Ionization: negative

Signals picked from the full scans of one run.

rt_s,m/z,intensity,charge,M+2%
1023,873.671,1.0e2,1,41
1023,831.596,8.3e1,1,-
1023,1047.771,7.3e1,-,-
1024,466.332,1.8e3,1,-
1025,479.311,8.7e2,1,-
1025,200.856,7.5e1,-,-
1026,1148.848,7.1e1,-,-
1027,699.493,2.2e2,1,-
1027,859.573,8.1e1,-,-
1027,677.413,7.3e1,-,-
1028,700.506,9.9e1,-,-
1029,697.508,2.4e2,1,-
1029,117.926,6.5e1,-,-
1030,572.419,2.0e2,-,-
1030,571.376,1.2e2,-,-
1032,451.347,1.0e3,1,-
1032,599.368,7.6e1,1,-
1033,1089.807,8.1e1,-,-
1034,684.500,6.9e1,-,-
1034,572.426,1.8e2,-,-
1034,902.661,8.4e1,-,-
1036,901.674,1.6e2,-,-
1036,1092.832,6.3e1,-,-
1036,479.342,3.0e2,-,-
1036,1148.864,7.1e1,-,-
1038,1147.843,9.2e1,-,-
1039,887.671,6.3e1,-,-
1040,669.516,1.1e3,1,16
1040,769.439,6.3e1,-,-
1042,527.439,1.2e2,-,-
1044,134.896,6.2e1,-,-
1045,1089.824,8.2e1,1,-
1045,200.857,6.6e1,-,-
1045,1148.859,7.2e1,-,-
1048,697.506,2.9e2,1,-
1048,451.330,1.7e2,-,-
1048,479.335,7.7e1,-,-
1048,1148.846,7.3e1,-,-
1048,641.480,6.8e1,-,-
1049,981.770,1.1e2,-,-
1049,699.504,6.3e1,-,-
1050,479.328,7.2e1,-,-
1050,1089.816,7.4e1,-,-
1050,820.531,7.0e1,-,-
1051,684.496,8.2e1,1,27
1053,465.347,2.7e2,1,-
1053,916.672,6.8e1,1,-
1054,952.765,7.2e1,-,-
1055,981.791,9.2e1,1,-
1055,968.785,6.4e1,-,-
1056,203.869,1.4e2,-,-
1056,114.937,2.7e2,-,-
1056,465.337,1.9e2,-,-
1056,205.868,1.3e2,-,-
1057,951.774,1.2e2,-,-
1058,669.485,8.1e2,1,15
1058,671.502,9.2e1,-,-
1059,1148.847,7.0e1,-,-
1060,685.512,2.4e2,1,-
1060,683.501,1.4e2,-,-
1060,1065.712,7.7e1,1,-
1061,572.423,1.3e2,-,-
1061,917.646,9.1e1,-,-
1061,117.926,6.2e1,-,-
1062,901.665,9.4e1,-,-
1062,529.422,3.6e2,1,9
1062,885.668,2.0e2,1,-
1062,573.426,7.1e1,-,-
1063,1133.859,2.8e2,1,53
1063,981.774,1.1e2,-,-
1064,1105.845,3.4e2,-,-
1064,967.800,2.0e2,-,-
1064,1089.823,7.8e1,-,-
1064,1033.761,7.5e1,1,-
1064,1105.853,3.6e2,-,-
1064,1121.864,2.8e2,1,-
1064,915.654,1.9e2,1,48
1064,887.660,1.5e2,1,35
1064,1091.830,1.1e2,-,-
1064,1147.845,7.9e1,-,-
1064,466.339,6.3e1,-,-
1065,952.777,7.1e1,-,-
1065,797.400,1.4e2,1,-
1065,719.463,1.4e2,1,-
1066,697.475,1.7e3,1,15
1066,797.407,1.4e2,1,-
1066,613.425,1.6e2,-,-
1066,1092.830,7.6e1,1,-
1069,812.552,2.8e2,-,-
1069,968.423,1.8e2,-,-
1069,144.923,7.3e1,-,-
1069,190.928,9.0e2,-,-
1069,192.930,2.6e2,-,-
1069,461.786,2.5e2,-,-
1069,681.446,1.6e2,-,-
1069,114.947,1.3e2,-,-
1069,803.546,1.3e2,-,-
1069,157.932,1.3e2,-,-
1069,525.715,1.1e2,-,-
1069,422.792,1.0e2,-,-
1070,146.938,4.2e2,-,-
1070,611.702,2.9e2,-,-
1070,650.649,2.4e2,-,-
1070,582.707,1.7e2,-,-
1070,387.792,1.5e2,-,-
1070,418.793,1.2e2,-,-
1070,685.638,1.1e2,-,-
1070,375.793,1.1e2,-,-
1070,796.536,8.7e1,-,-
1070,699.627,1.8e2,-,-
1070,537.714,1.7e2,-,-
1070,566.709,1.7e2,-,-
1070,391.785,1.2e2,-,-
1070,802.563,1.1e2,-,-
1070,742.568,8.9e1,-,-
1070,376.797,8.5e1,-,-
1070,362.786,7.7e1,-,-
1071,307.852,2.0e2,-,-
1071,420.791,1.8e2,-,-
1071,263.866,2.0e2,-,-
1071,173.871,1.7e2,-,-
1071,217.861,1.5e2,-,-
1071,570.708,1.4e2,-,-
1072,180.902,1.0e2,-,-
1072,560.679,6.2e1,-,-
1073,136.911,7.5e1,-,-
1073,253.840,7.1e1,-,-
1073,172.868,6.6e1,-,-
1073,141.870,1.2e2,-,-
1073,127.872,1.2e2,-,-
1073,126.883,1.1e2,-,-
1073,297.826,7.0e1,-,-
1074,162.841,1.3e2,-,-
1074,103.921,8.3e1,-,-
1075,116.929,9.5e1,-,-
1075,656.677,8.2e1,-,-
1076,420.787,9.1e1,-,-
1076,699.620,8.0e1,-,-
1076,537.717,7.7e1,-,-
1077,469.772,9.5e1,-,-
1077,615.699,9.0e1,-,-
1077,654.632,8.2e1,-,-
1077,570.705,1.5e2,-,-
1077,566.713,6.6e1,-,-
1078,554.713,6.5e1,-,-
1078,190.928,2.5e2,-,-
1078,146.939,2.1e2,-,-
1078,642.632,6.5e1,-,-
1079,307.854,1.8e2,-,-
1079,658.632,6.8e1,-,-
1080,716.629,9.3e1,-,-
1080,525.713,8.9e1,-,-
1080,334.791,8.2e1,-,-
1081,453.783,1.2e2,-,-
1081,336.857,9.1e1,-,-
1081,364.798,7.4e1,-,-
1082,334.785,6.9e1,-,-
1082,496.713,6.8e1,-,-
